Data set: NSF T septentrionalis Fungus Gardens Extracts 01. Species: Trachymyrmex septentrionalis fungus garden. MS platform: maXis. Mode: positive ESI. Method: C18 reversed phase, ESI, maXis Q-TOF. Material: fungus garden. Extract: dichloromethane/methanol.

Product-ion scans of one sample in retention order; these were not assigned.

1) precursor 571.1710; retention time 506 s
         MZ  norm. int.
=======================
   232.0383           9
   235.1334           4
   243.0060           4
   244.1357           6
   258.7223           7
   279.2184           4
   313.2039          14
   317.2478           6
   331.2172          21
   373.3087           4
   377.0473          20
   378.0476           5
   399.0251          21
   400.0331           8
   404.1860          64
   405.1920           8
   569.5346          39
   571.1726         100

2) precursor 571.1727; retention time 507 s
         MZ  norm. int.
=======================
   217.1349           6
   243.2125           4
   244.0077           5
   313.2061          12
   313.2948           5
   317.2477           6
   331.2219           7
   331.3055           7
   333.2500           8
   377.0479           7
   378.0432           5
   399.0280          21
   400.0293           5
   404.1830          29
   405.1936           4
   569.4437           4
   569.5292          48
   571.1724         100

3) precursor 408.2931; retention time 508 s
         MZ  norm. int.
=======================
   187.0110           4
   206.1511           4
   210.1774           4
   245.2259           5
   249.1273           3
   250.1770          13
   256.1804           4
   257.1673           3
   319.1912           3
   337.2394           3
   360.2194           3
   380.2957           3
   392.2477           3
   393.2748           5
   394.2615           4
   406.3042           6
   406.3460           4
   408.2892         100

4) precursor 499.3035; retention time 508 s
         MZ  norm. int.
=======================
   166.9838           1
   189.1382           2
   191.1267           2
   208.1339           3
   236.1257           1
   247.0969           2
   258.2272           2
   283.1205           1
   284.2664           2
   293.0627           1
   293.2079           2
   310.2758           2
   310.3062           1
   335.2204          12
   336.2256           2
   343.2118           1
   497.5044           1
   499.3031         100

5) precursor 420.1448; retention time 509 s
         MZ  norm. int.
=======================
   167.9990          22
   180.9845          11
   183.0803          10
   183.1155          12
   197.0934          19
   238.1331          11
   238.9954          11
   253.1610          43
   254.1679          24
   260.0229          54
   261.0204          13
   316.0818          59
   317.0893          18
   352.1803          16
   364.0789         100
   365.0821          30
   366.0808          23
   420.1407          30

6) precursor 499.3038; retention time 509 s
         MZ  norm. int.
=======================
   178.0811           2
   205.1768           2
   233.1152           1
   236.1265           3
   254.1373           2
   254.1952           2
   263.1464           1
   273.1194           2
   303.0898           2
   307.0331           1
   313.2195           4
   335.2176          10
   336.2248           2
   339.2047           2
   343.2025           2
   414.2623           1
   455.1819           1
   499.3024         100

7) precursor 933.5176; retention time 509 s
         MZ  norm. int.
=======================
   247.1279           3
   367.2752           3
   404.0876           4
   441.2993           3
   576.5123           3
   582.2960           3
   599.5013           4
   618.8745           3
   621.4791           7
   622.4756           3
   628.7939           3
   745.4898           4
   746.4669           4
   804.5516           9
   805.5601           8
   806.5441           4
   931.3521           3
   933.5184         100

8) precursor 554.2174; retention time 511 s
         MZ  norm. int.
=======================
   223.0618           5
   225.0438          10
   225.0954           3
   239.1425         100
   240.1451          21
   281.0481           4
   285.0095           8
   299.0612           9
   300.0615           4
   316.0840           7
   355.0663          10
   356.0742           4
   356.1152           6
   359.0296           2
   373.2118           3
   387.2355           6
   498.1545           6
   554.2200          13

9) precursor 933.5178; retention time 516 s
         MZ  norm. int.
=======================
   184.0710           4
   211.1289           3
   294.1983           2
   321.1687           3
   339.1916           2
   345.1451           2
   426.2547           2
   429.1729           2
   458.2799           3
   553.2673           2
   622.4872           2
   745.4681           3
   746.4834           5
   765.4749           2
   774.0132           2
   804.5580           8
   805.5521           3
   933.5157         100

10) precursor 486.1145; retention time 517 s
         MZ  norm. int.
=======================
   197.1245          16
   209.1132          14
   214.0695          26
   219.0048          15
   220.0259          19
   231.0896          13
   236.0494          14
   237.1229          13
   245.1095          15
   251.0463          24
   259.1071          18
   264.0634          14
   287.1557         100
   289.1693          13
   312.9911          17
   319.1284          89
   320.1363          18
   388.1865          13

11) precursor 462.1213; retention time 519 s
         MZ  norm. int.
=======================
   179.0520          73
   179.9955          18
   180.0538          15
   182.0112          10
   190.1265          16
   191.1046          15
   207.0472          68
   225.9974          20
   232.1316          23
   249.1464          11
   250.1461          62
   278.1410          14
   306.2048          20
   307.2186          12
   352.2054          17
   374.0336          13
   406.0570          45
   462.1230         100

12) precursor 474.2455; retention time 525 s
         MZ  norm. int.
=======================
   173.1342           5
   175.1107           7
   175.1584           5
   178.0123           4
   181.1276           4
   187.1463           4
   191.1423          78
   192.1449           9
   225.1293           8
   226.1287           4
   269.0859           4
   324.1436           7
   347.1973           4
   403.2025           5
   418.1845         100
   419.1854          21
   420.1822           6
   474.2460          78

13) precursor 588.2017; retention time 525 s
         MZ  norm. int.
=======================
   167.9912          18
   184.0734          17
   243.1779          16
   247.0289          16
   249.2585          16
   257.1426          19
   275.1241          18
   277.0692          15
   299.1479          27
   300.1595          18
   315.1323          17
   339.2682          19
   403.2024         100
   404.2137          28
   420.1906          25
   460.3225          15
   466.1334          42
   585.3433          25

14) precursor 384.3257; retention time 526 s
         MZ  norm. int.
=======================
   187.1473           5
   210.0912          15
   248.2047           6
   257.2273           6
   261.0348           9
   298.3127          11
   302.2419          29
   303.2579          11
   326.1662          13
   333.2788           6
   351.1873           7
   366.3079           8
   382.3088          12
   384.3222         100

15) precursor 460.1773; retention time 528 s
         MZ  norm. int.
=======================
   178.0786           3
   209.1330          22
   210.1348           4
   215.1449          10
   222.1030           9
   237.1282         100
   238.1302          14
   276.2416           2
   279.1790           4
   293.1893          22
   294.1882           2
   300.0527           3
   356.1118          22
   357.1130          10
   358.1151           3
   404.1109           5
   405.1154           3
   460.1704           5

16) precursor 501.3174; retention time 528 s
         MZ  norm. int.
=======================
   167.9915           3
   187.1105           4
   189.9812           3
   191.1423           3
   217.1015           3
   219.0865           6
   255.2082           3
   261.2454           2
   262.1333           4
   279.0982           3
   339.2854           3
   399.3144           3
   408.7540           3
   446.0963           3
   499.2379           3
   499.2835           3
   499.3737           3
   501.3206         100

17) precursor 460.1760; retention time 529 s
         MZ  norm. int.
=======================
   181.0952          12
   209.1369          37
   210.1391          13
   215.1409          10
   222.1008          12
   236.0640          14
   237.1270         100
   238.1275          17
   293.1906          36
   294.1843          15
   301.0712          11
   310.0738          17
   328.1969          10
   356.1131          52
   357.1270          23
   419.8339          11
   457.3209          14
   458.3602          14

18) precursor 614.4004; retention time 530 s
         MZ  norm. int.
=======================
   191.0455          10
   191.1419          46
   210.0812          14
   221.0862          12
   239.1436         100
   281.1842          15
   299.1618          10
   307.1776          11
   341.1866          17
   343.2034          45
   387.1808          12
   399.2752          33
   400.2991          10
   411.2088          10
   424.2824          12
   473.2425          11
   557.3962          10
   560.3254          10

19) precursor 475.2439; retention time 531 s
         MZ  norm. int.
=======================
   209.0906          10
   213.1627          10
   243.0918          43
   250.2521          42
   254.9864          10
   287.0800          16
   308.2195           9
   308.2585          21
   311.2990          11
   340.2303          28
   342.0989          11
   383.2504          67
   384.2540          38
   385.2435          13
   401.2211          17
   442.2625         100
   443.2685          27
   475.2378          11

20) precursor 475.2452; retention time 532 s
         MZ  norm. int.
=======================
   208.2175          17
   219.1664          18
   243.1001          40
   250.2525          35
   287.0832          31
   288.0912          30
   308.2563          58
   310.2452          16
   310.2790          19
   311.2925          26
   316.2744          17
   339.0703          20
   340.2307          61
   383.2489         100
   384.2545          29
   401.2259          28
   442.2622          90
   443.2731          52

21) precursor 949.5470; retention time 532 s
         MZ  norm. int.
=======================
   229.1449           8
   299.2509           6
   311.2968          10
   452.3304           7
   517.3440           6
   575.5060          11
   622.4896           8
   635.3628           6
   649.5147           7
   745.4835           6
   805.5499           8
   806.5570           7
   812.5023           7
   821.5112           6
   946.5623          11
   946.7339           7
   947.5228          10
   949.5487         100

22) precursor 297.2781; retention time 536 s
         MZ  norm. int.
=======================
   177.1620         100
   191.1769          75
   223.1098          54
   226.1292          57
   233.1589          34
   283.3155          54

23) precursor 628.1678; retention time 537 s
         MZ  norm. int.
=======================
   184.0779           8
   191.1424         100
   191.1728           7
   192.1492           9
   244.1346           6
   251.0868           6
   255.0186           7
   308.1495          25
   311.0735          17
   312.0881          13
   312.1201           7
   315.0732          10
   325.1672           7
   339.1074          11
   424.2627           6
   479.0640          10
   519.3071           6
   628.1616          17

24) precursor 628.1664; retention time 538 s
         MZ  norm. int.
=======================
   191.1434         100
   192.1469          12
   204.0938           7
   262.1432           9
   272.0896           7
   289.0366          16
   298.1640           7
   308.1529           9
   309.1533           8
   311.0719          19
   315.0721           9
   336.2127           7
   339.1021           8
   340.1665           9
   342.1865           7
   396.2740           7
   609.5583           7
   628.1586          20

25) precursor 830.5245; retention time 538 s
         MZ  norm. int.
=======================
   229.1385          14
   319.1137          14
   322.1698          11
   413.2183          19
   416.1671          13
   503.3342          10
   538.1223          10
   575.5011          51
   576.4985          14
   641.3526         100
   642.3605          32
   659.3811          14
   660.3731          12
   668.4291          13
   813.4993          89
   814.5051          41
   815.4971          10
   828.6311          10

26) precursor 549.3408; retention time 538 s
         MZ  norm. int.
=======================
   183.0648          53
   185.0823          34
   231.1749          33
   243.0879          18
   250.1422          13
   265.0680          18
   267.0853          18
   280.2036          13
   305.1844          13
   320.1805          14
   325.0853          17
   379.2064          15
   437.2155         100
   439.2302          46
   491.3357          30
   492.3472          18
   533.3516          14
   549.3357          86

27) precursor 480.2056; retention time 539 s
         MZ  norm. int.
=======================
   183.1168           5
   207.1218           2
   208.1182           3
   225.1328          16
   239.1466           3
   243.1405           4
   243.2108           6
   244.1347           3
   257.1635           3
   261.2173           4
   295.2091         100
   296.2132          25
   297.2121           2
   313.2218          27
   314.2220           7
   398.0847           3
   398.2111           9
   478.4380           2

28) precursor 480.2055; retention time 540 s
         MZ  norm. int.
=======================
   165.9807           5
   183.1185           7
   201.1699           5
   207.1363           5
   208.1206           7
   225.1257           6
   239.1456           6
   243.1412           7
   253.1683           9
   261.2185           5
   279.2237           5
   295.2082         100
   296.2165          22
   297.2052          11
   313.2161          22
   381.2129           6
   398.2219          26
   466.3296           5

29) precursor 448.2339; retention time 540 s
         MZ  norm. int.
=======================
   167.9920         100
   168.9929          12
   169.0659           4
   169.9880          18
   187.1480           5
   203.1748           4
   220.1752           4
   269.9648           6
   286.9676           4
   334.0899           4
   339.2283           4
   360.3264           4
   367.2771           4
   390.2928           4
   395.2740           4
   403.0777           4
   408.3348           4
   446.3743           4

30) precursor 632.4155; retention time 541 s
         MZ  norm. int.
=======================
   211.0998           7
   212.1007           6
   216.1378           6
   266.1393           7
   293.1702           8
   306.1303           6
   308.1512          10
   309.1534           7
   460.2683          17
   516.3296          10
   520.2778          10
   570.3712           9
   572.3872          29
   573.3964           8
   574.3901           7
   576.3817           9
   630.4135           6
   632.4108         100

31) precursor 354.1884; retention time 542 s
         MZ  norm. int.
=======================
   168.9836           2
   184.0726           2
   192.0734           2
   212.1199           2
   228.0473          23
   229.0579           3
   230.0433           6
   254.0691           2
   263.0635           3
   268.0825          16
   269.0849           5
   281.1613           2
   283.1045           4
   284.0861           2
   295.1676           2
   297.1213           3
   302.1204           2
   354.1889         100

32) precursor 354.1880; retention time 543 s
         MZ  norm. int.
=======================
   184.0714           3
   207.2083           2
   228.0470          35
   229.0571           3
   230.0514           2
   268.0773          14
   269.0827           4
   270.0860           1
   270.1908           2
   283.1077           2
   287.0795           1
   294.2912           2
   297.1198           2
   312.3294           1
   329.1061           2
   331.0955           2
   352.3463           1
   354.1886         100

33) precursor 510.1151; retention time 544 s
         MZ  norm. int.
=======================
   167.9931           8
   176.1457          52
   177.1489          10
   202.0493           6
   206.1003          11
   209.1142           7
   225.1266           6
   227.0634          17
   228.0684           9
   237.1824           6
   249.0720          10
   251.0502           6
   261.0570          15
   300.0466           7
   310.1531          39
   343.1273         100
   344.1332          29
   507.4796           7

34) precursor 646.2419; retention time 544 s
         MZ  norm. int.
=======================
   172.0025           3
   223.0953          11
   226.1099           3
   241.1036           5
   259.2178           3
   266.0239           3
   293.1574           3
   311.2435           3
   322.1003           3
   438.1751         100
   439.1739          15
   440.1682           9
   456.2935           5
   474.0919           5
   568.4241           3
   569.4199           3
   589.3794           5
   643.3723           3

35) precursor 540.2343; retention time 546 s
         MZ  norm. int.
=======================
   192.1446          20
   218.1204          16
   222.1008          16
   223.1162          15
   236.1259          15
   247.2283          16
   254.1076          22
   264.1333          24
   282.2908          15
   285.2604          15
   311.1873          21
   327.1771          31
   332.1109          30
   333.1070          19
   358.1215          24
   436.1689         100
   437.1716          17
   540.2319          48

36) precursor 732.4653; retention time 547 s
         MZ  norm. int.
=======================
   184.0728          24
   185.0761           3
   256.2641           3
   260.1659           5
   288.1574           6
   306.1750          18
   338.3367           4
   393.2970           4
   560.3109           5
   581.3474           3
   589.5187           3
   589.5517           3
   612.4449           4
   620.3399           7
   621.3564           3
   672.4370          16
   673.4475          10
   732.4633         100

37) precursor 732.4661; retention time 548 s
         MZ  norm. int.
=======================
   184.0725          25
   185.0750           4
   233.1537           6
   260.1622           7
   288.1557           8
   306.1707          12
   324.1819           7
   338.3412           5
   393.2965           7
   393.3244           4
   395.3181           8
   560.3187           6
   561.3412           6
   589.5332           8
   620.3547           5
   672.4421          24
   673.4456           6
   732.4666         100

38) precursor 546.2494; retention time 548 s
         MZ  norm. int.
=======================
   175.1111           5
   216.1506           3
   222.1139           3
   231.1723         100
   232.1775          12
   239.1496           5
   293.1721          25
   316.0807           4
   323.2163           4
   379.2715           4
   391.2769           6
   396.1468           4
   434.2396           3
   490.1893          17
   491.1894           8
   533.3373           5
   544.4520           4
   546.2512          30

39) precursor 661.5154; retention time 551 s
         MZ  norm. int.
=======================
   295.2032         100
   296.2085          34
   322.2771          13
   339.2975          26
   349.2833          56
   367.2902          16
   368.3004          21
   385.3047          86
   386.3048          15
   391.2982          32
   403.3140          29
   405.1223          18
   491.2843          18
   599.4271          22
   658.2867          35
   659.2862          20
   659.4589          19
   661.5173          45

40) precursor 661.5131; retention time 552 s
         MZ  norm. int.
=======================
   295.2060         100
   296.2097          19
   339.3010          27
   349.2841          30
   350.2659          23
   368.2856          24
   385.3028          92
   386.2950          29
   403.3141          57
   404.1088          30
   404.3242          26
   405.1214          32
   599.4409          35
   658.2731          34
   658.4341          24
   659.2835          29
   659.4608          47
   661.5088          54

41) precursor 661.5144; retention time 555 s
         MZ  norm. int.
=======================
   259.2019          19
   321.3039          19
   326.2569          17
   326.3443          21
   335.2012          16
   340.3008          22
   349.2831          31
   367.2928          17
   368.2788          39
   368.3109          20
   385.3099          50
   386.3132          23
   391.2936          17
   403.3117          50
   643.5121          17
   658.4303          16
   659.4299          20
   661.5090         100

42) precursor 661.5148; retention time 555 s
         MZ  norm. int.
=======================
   316.2266          12
   321.3137          18
   337.2695          20
   338.3426          55
   339.3027          31
   349.2849          16
   350.2838          19
   355.2261          14
   367.2958          23
   368.2780          14
   385.3043         100
   386.3009          35
   386.3266          30
   403.3133          48
   413.2879          14
   460.3231          13
   659.4729          28
   661.5114          34

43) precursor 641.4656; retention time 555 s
         MZ  norm. int.
=======================
   189.1258           7
   234.1498           8
   235.1366           9
   236.1252           8
   244.1332           8
   251.1271           9
   260.1279           7
   262.1503           8
   280.1586          29
   293.1729          18
   296.1577          12
   298.1608          19
   317.1862          13
   318.1863          10
   335.1995          12
   477.3175         100
   478.3187          26
   582.4424           7

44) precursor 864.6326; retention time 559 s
         MZ  norm. int.
=======================
   413.2671           7
   414.2667           3
   472.3363          12
   473.3503           3
   474.3545         100
   475.3573          26
   476.3579           6

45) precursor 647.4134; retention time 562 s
         MZ  norm. int.
=======================
   231.1192           7
   235.1317          34
   251.0953          12
   263.1300          12
   265.1299           9
   281.1380          27
   282.1494           6
   331.1997           9
   475.2678           7
   533.3106           9
   535.2928          10
   561.3940           7
   586.4312           7
   587.3886          25
   589.4022          13
   645.4434          35
   645.5065           8
   647.4120         100

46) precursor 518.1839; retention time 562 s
         MZ  norm. int.
=======================
   179.0524           9
   204.0958          10
   207.0467          13
   208.0483           9
   217.1608           9
   223.0675          10
   225.0638          12
   249.0949          14
   251.0467         100
   252.0475          13
   295.2678          10
   377.1946          37
   380.1759           9
   408.0429           9
   458.2298          11
   503.3304          15
   516.4001          11
   518.1914          70

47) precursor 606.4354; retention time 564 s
         MZ  norm. int.
=======================
   190.1228           9
   217.1217          19
   235.1338          18
   258.1500          29
   276.1593          77
   277.1595           9
   281.1582           8
   289.0817          12
   295.2054         100
   322.1672          36
   336.1823          30
   337.1846          13
   356.1219          13
   364.1771          11
   382.1906          14
   434.2937          27
   443.2903          13
   606.4310          21

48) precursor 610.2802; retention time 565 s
         MZ  norm. int.
=======================
   189.1286           3
   217.1593           8
   281.1538           6
   295.2050         100
   296.2087          21
   297.2143           3
   356.1145          10
   357.1159           4
   443.2955           7
   444.3009           3
   554.2172           4
   610.2804          19

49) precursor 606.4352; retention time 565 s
         MZ  norm. int.
=======================
   189.1256          10
   217.1240          13
   217.1597          12
   235.1344           7
   258.1491          16
   276.1588          28
   277.1606           5
   295.2051         100
   322.1632          19
   323.1645           5
   336.1819          20
   356.1129          12
   434.2876           9
   435.2938           5
   443.2974           7
   494.3102           5
   554.2203           5
   606.4398           8

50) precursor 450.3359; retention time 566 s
         MZ  norm. int.
=======================
   167.9937           4
   191.1385           5
   211.0920           5
   214.0841           4
   218.1557           5
   256.2277           5
   258.1020           6
   292.1611           4
   306.9996           4
   336.2065           4
   352.2295           5
   354.2264           5
   368.2568          14
   368.3809           6
   394.2655           6
   403.2570           6
   448.3590           5
   450.3356         100

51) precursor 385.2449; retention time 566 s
         MZ  norm. int.
=======================
   218.1724           5
   224.8990           3
   231.0930           7
   245.1100           3
   273.1190         100
   274.1254          20
   275.1194           4
   276.1247           6
   297.7643           3
   299.2120           3
   303.2978           4
   306.3094           4
   310.0532           3
   322.3249           3
   341.1102           3
   383.4015           3
   385.2480          35

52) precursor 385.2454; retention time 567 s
         MZ  norm. int.
=======================
   200.9812          10
   231.0977           9
   232.1436          10
   233.2278           5
   255.9027           5
   273.1196         100
   273.2406           6
   274.1226           5
   292.2595           5
   304.2683           8
   333.0047           3
   338.2838           6
   369.2233           5

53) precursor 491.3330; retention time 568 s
         MZ  norm. int.
=======================
   167.9902           7
   184.8849           7
   205.1896           5
   232.8888           6
   241.1998           9
   265.0603           6
   267.0830           8
   284.2625           8
   321.1278          16
   327.1799           8
   329.0947           9
   347.1519           6
   368.2968          11
   377.1933          13
   379.2064          48
   488.4237           6
   488.4819           7
   491.3293         100

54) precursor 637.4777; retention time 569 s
         MZ  norm. int.
=======================
   223.1432         100
   251.1381          29
   269.1527          58
   270.1581          17
   311.1600          49
   329.1710          20
   335.1962          23
   353.2097          55
   363.2649          43
   381.2761          90
   382.2715          30
   423.2804          75
   424.2892          22
   441.2963          49
   465.3311          50
   577.4586          39
   578.4554          21
   637.4738          44

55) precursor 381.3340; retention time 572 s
         MZ  norm. int.
=======================
   166.9858           9
   173.1024           9
   199.9693          18
   200.9715          11
   256.2618          28
   264.1708          14
   265.1803          10
   266.1779           9
   282.1283           9
   321.1441          30
   323.2868          15
   324.2923          10
   363.3642           9
   364.2017          23
   365.2020          20
   379.2318         100
   379.3534          29
   381.3378          27

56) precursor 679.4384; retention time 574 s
         MZ  norm. int.
=======================
   191.1387          15
   193.0847          27
   194.0901           8
   221.0797          20
   237.0732          31
   239.0921          36
   240.0962          12
   257.0992          23
   313.1692           8
   339.3400          10
   507.2945           8
   617.3998           8
   619.4305          20
   620.4191          11
   676.4490          10
   677.4260          31
   677.4897          39
   679.4358         100

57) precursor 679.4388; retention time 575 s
         MZ  norm. int.
=======================
   193.0856          15
   237.0777          26
   239.0925         100
   240.0912          22
   257.1047          33
   313.1673          28
   320.1426          10
   339.3266          14
   566.3022          13
   567.3115          12
   593.4072          10
   617.4095          11
   619.4159          23
   676.4140          11
   676.4614          17
   677.4213          38
   677.4977          27
   679.4401          96

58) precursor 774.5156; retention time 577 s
         MZ  norm. int.
=======================
   184.0718          19
   185.0756           4
   260.1581           3
   295.1179           4
   334.1633          12
   335.1677           6
   352.1678           5
   408.2339           3
   575.5014          13
   576.5012           3
   589.5140          11
   590.5220           5
   713.4767           3
   714.4901          15
   715.4979           5
   719.4731           3
   772.4952           7
   774.5102         100

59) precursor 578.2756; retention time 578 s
         MZ  norm. int.
=======================
   193.1233           7
   207.1395         100
   208.1398          19
   217.2216           7
   267.1463           9
   282.2773           8
   299.1595          31
   300.1607           9
   316.0832          22
   337.2101           7
   356.1125          35
   357.1092          10
   358.1000           7
   466.1464          13
   468.1558           8
   522.2189          44
   523.2140          45
   524.2042          12

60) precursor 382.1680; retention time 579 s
         MZ  norm. int.
=======================
   165.9804           9
   166.9875          13
   167.0313           4
   199.9652         100
   200.0345           5
   200.9686           6
   201.9586          11
   202.9637           2
   227.2280           3
   231.1732           3
   260.0494           2
   304.1692           2
   348.2571           3
   380.1776           4

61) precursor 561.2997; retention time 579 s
         MZ  norm. int.
=======================
   197.1357          44
   217.0986          14
   224.2061          13
   251.0455          79
   252.2369          13
   260.0192          14
   282.2722          16
   295.2061         100
   296.2153          50
   309.3307          15
   310.3054          15
   313.2295          14
   327.3338          17
   361.3257          15
   377.1884          15
   378.1941          17
   391.1817          13
   394.3133          78

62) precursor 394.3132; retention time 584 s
         MZ  norm. int.
=======================
   169.9761           4
   184.1665           4
   199.1863           4
   205.1893           5
   212.1983           5
   217.9532           4
   224.2071           5
   237.2236           4
   275.2737           9
   276.2747           4
   293.2879           7
   294.2929           7
   303.8135           6
   310.3083          15
   311.3112          13
   392.1900           7
   392.2222           6
   392.3890         100

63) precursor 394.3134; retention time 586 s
         MZ  norm. int.
=======================
   166.9853           9
   171.0988           8
   177.1641           9
   199.9686          15
   200.1460           7
   210.1947           9
   234.2287           8
   237.2195           8
   238.2216           9
   241.2311           8
   253.1956          11
   268.3018          10
   293.2769          10
   310.3060          19
   321.2179          10
   323.3271          10
   369.2533           8
   392.3912         100

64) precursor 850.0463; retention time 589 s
         MZ  norm. int.
=======================
   331.1614           8
   369.2130          10
   415.2130          10
   433.2341           9
   434.2280           9
   443.3046           8
   575.5014          47
   595.4041          11
   601.5358           8
   619.4266          14
   680.4443           8
   787.5387           8
   807.9998         100
   809.0032          15
   821.4760          11
   821.9680           9
   846.5791          11
   847.6266          13

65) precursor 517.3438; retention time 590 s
         MZ  norm. int.
=======================
   193.1934           5
   221.2173           5
   251.0457          82
   278.1373           5
   307.1107          83
   308.1208          19
   347.0891           5
   350.2808           5
   352.2985           5
   363.1696         100
   364.1715          13
   365.1788           8
   377.1865           8
   407.2375          16
   408.2435           8
   419.2444           8
   444.4253           7
   497.3648           6

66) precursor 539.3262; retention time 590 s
         MZ  norm. int.
=======================
   233.1086          31
   254.0478          23
   256.0224          20
   281.2917          24
   282.2787          47
   309.1001          21
   314.0160          21
   365.1719          25
   365.2211          16
   371.0686          20
   372.0905          18
   497.2820         100
   498.2822          50
   499.2835          20
   503.4569          17
   536.5751          30
   537.2815          17
   539.3204          52

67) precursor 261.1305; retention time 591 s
         MZ  norm. int.
=======================
   183.0909           9
   184.1020          18
   187.1079          10
   215.8857           9
   222.8621           6
   261.1339         100

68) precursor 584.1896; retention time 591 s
         MZ  norm. int.
=======================
   163.0247          13
   185.0959          23
   193.1374          14
   219.2110          11
   245.1105          31
   250.2292          15
   280.2637          12
   281.1602          12
   282.1912          27
   282.2796          19
   318.0942          12
   331.1929          13
   335.1215          65
   417.2055         100
   502.2751          12
   503.2751          13
   581.3856          34
   582.3748          11

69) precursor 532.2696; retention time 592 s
         MZ  norm. int.
=======================
   168.9974           7
   178.0793          10
   191.1933           9
   197.0948          32
   198.0987           8
   199.1480           7
   219.2072           8
   239.1448          36
   253.1595           7
   260.0194           8
   316.0871          22
   317.0833          14
   363.1801          11
   419.2273           7
   476.2063          26
   477.2036          11
   478.2096          13
   532.2686         100

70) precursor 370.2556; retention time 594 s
         MZ  norm. int.
=======================
   175.1567           4
   176.0506           6
   199.9661           4
   201.9623           5
   218.1006           6
   230.1019           5
   232.1127           8
   246.1267           4
   258.1286           5
   260.1456           4
   272.1522           6
   274.1613           5
   285.2976           5
   286.1612           9
   288.1675           4
   289.0843           4
   314.1916           5
   370.2585         100

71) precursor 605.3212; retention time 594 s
         MZ  norm. int.
=======================
   170.9698          49
   170.9971          19
   177.0895          31
   181.0460         100
   193.1179          15
   194.9265          16
   213.0197          14
   229.1933          15
   257.2310          16
   259.2019          14
   283.1034          14
   322.1360          23
   355.1180          38
   404.2164          31
   405.2204          15
   428.2314          14
   437.1968          17
   602.6673          16

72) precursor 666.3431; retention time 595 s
         MZ  norm. int.
=======================
   189.1276          10
   247.2061           5
   273.2229           4
   295.2062           3
   337.2173           5
   351.2674         100
   352.2708          38
   353.2734           5
   356.1136          17
   357.1122           3
   358.1108           3
   404.1083           3
   443.2956           3
   499.3585          13
   500.3559           3
   610.2831          10
   664.4703           4
   666.3430          51

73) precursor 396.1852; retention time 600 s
         MZ  norm. int.
=======================
   166.9831           4
   168.9905           2
   199.9649         100
   200.9662           9
   201.9618          14
   394.3465          57

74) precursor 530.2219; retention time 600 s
         MZ  norm. int.
=======================
   193.1040          12
   195.0662          19
   219.1694          12
   244.2195          15
   265.0626          38
   277.2661          14
   321.1899          90
   323.1744          15
   338.1414          13
   351.2330          13
   353.1531          19
   363.2344          31
   391.1980          15
   395.2061         100
   396.2086          13
   422.3100          18
   528.4043          16
   530.2157          20
